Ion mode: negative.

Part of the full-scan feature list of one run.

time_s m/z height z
1077 263.867 5.0e1 -
1077 395.776 4.7e1 -
1077 539.703 4.0e1 -
1077 336.793 3.3e1 -
1077 350.860 2.6e1 -
1078 146.938 1.2e2 -
1078 190.928 9.6e1 -
1078 217.860 8.3e1 -
1078 262.857 5.2e1 -
1078 218.865 4.6e1 -
1078 423.740 3.2e1 -
1078 142.897 2.7e1 -
1080 496.700 6.2e1 -
1080 190.878 3.3e1 -
1080 734.553 2.7e1 -
1082 143.900 2.7e1 -
1082 636.600 2.6e1 -
1083 424.759 6.6e1 -
1084 422.745 5.4e1 -
1084 333.757 3.1e1 -
1084 357.711 2.7e1 -
1085 304.785 6.3e1 -
1086 190.883 3.8e1 -
1086 712.542 3.7e1 -
1087 146.898 5.6e1 -
1087 450.683 3.8e1 -
1087 447.682 3.1e1 -
1087 518.607 3.0e1 -
1087 143.898 2.9e1 -
1087 358.716 2.8e1 -
1089 302.787 5.6e1 -
1089 307.788 5.0e1 -
1089 303.783 4.2e1 -
1089 301.786 4.1e1 -
1089 300.786 3.1e1 -
1089 218.827 3.0e1 -
1090 302.784 6.3e1 -
1090 310.784 3.5e1 -
1091 361.718 3.1e1 -
1091 362.712 2.8e1 -
1093 305.784 7.1e1 -
1095 303.783 3.8e1 -
1095 299.790 2.9e1 -
1097 359.712 3.4e1 -
1098 246.933 2.9e1 -
1100 217.824 2.6e1 -
1115 246.938 3.8e1 -
1115 303.788 2.9e1 -
1115 247.939 2.5e1 -
1121 246.934 4.2e1 -
1123 306.788 4.3e1 -
1132 308.787 3.1e1 -
1136 305.789 3.5e1 -
1138 302.780 3.3e1 -
1139 246.940 3.7e1 -
1141 306.785 3.0e1 -
1141 308.782 2.6e1 -
1144 305.784 2.6e1 -
1145 304.783 2.8e1 -
1150 248.939 4.3e1 -
